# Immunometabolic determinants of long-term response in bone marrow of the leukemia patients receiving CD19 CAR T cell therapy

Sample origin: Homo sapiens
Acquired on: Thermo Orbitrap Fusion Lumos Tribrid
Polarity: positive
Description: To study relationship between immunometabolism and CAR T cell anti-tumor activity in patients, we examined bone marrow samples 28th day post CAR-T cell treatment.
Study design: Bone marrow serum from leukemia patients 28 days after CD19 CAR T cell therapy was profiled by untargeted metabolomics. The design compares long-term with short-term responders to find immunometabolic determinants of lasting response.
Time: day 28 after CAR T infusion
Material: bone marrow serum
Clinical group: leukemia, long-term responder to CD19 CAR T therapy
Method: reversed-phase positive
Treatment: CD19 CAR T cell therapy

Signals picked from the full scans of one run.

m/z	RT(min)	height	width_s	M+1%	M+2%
252.9881	1.48	1.1e6	3	-	-
268.9798	1.48	1.1e6	2	-	-
274.1873	1.48	9.0e5	4	-	-
331.2089	1.48	7.4e5	2	-	-
270.9987	1.48	7.1e5	2	-	-
115.0501	1.48	7.1e5	4	-	-
191.0175	1.49	4.5e6	2	-	-
170.0324	1.49	3.3e6	2	-	-
390.9832	1.49	2.8e6	2	-	-
127.1398	1.49	1.8e6	6	-	-
252.1682	1.49	1.8e6	2	-	-
224.1734	1.49	1.8e6	2	-	-
494.9755	1.49	1.6e6	2	49	-
389.9753	1.49	1.5e6	2	-	-
375.0106	1.49	1.4e6	2	-	-
282.1198	1.49	1.4e6	3	-	-
339.0051	1.49	1.2e6	2	-	-
142.0246	1.49	1.2e6	2	-	-
152.0090	1.49	1.1e6	2	-	-
359.0460	1.49	1.1e6	2	-	-
141.0406	1.49	9.1e5	2	-	-
268.9604	1.49	8.8e5	3	-	-
126.0298	1.49	7.8e5	2	-	-
223.1298	1.49	7.3e5	2	-	-
393.0160	1.50	4.6e6	2	-	-
185.0306	1.50	3.6e6	3	-	-
229.1549	1.50	3.3e6	3	12	-
104.0528	1.50	3.2e6	2	-	-
166.0724	1.50	2.8e6	2	-	-
159.0277	1.50	2.3e6	3	-	-
677.2374	1.50	1.9e6	2	22	-
146.0271	1.50	1.6e6	3	-	-
561.0441	1.50	1.6e6	2	-	-
142.9817	1.50	1.5e6	2	-	-
495.2263	1.50	1.4e6	2	-	-
158.1539	1.50	1.2e6	2	-	-
158.1175	1.50	1.1e6	2	-	-
138.0428	1.50	1.1e6	2	-	-
357.9843	1.50	1.0e6	2	-	-
310.1715	1.50	9.9e5	2	-	-
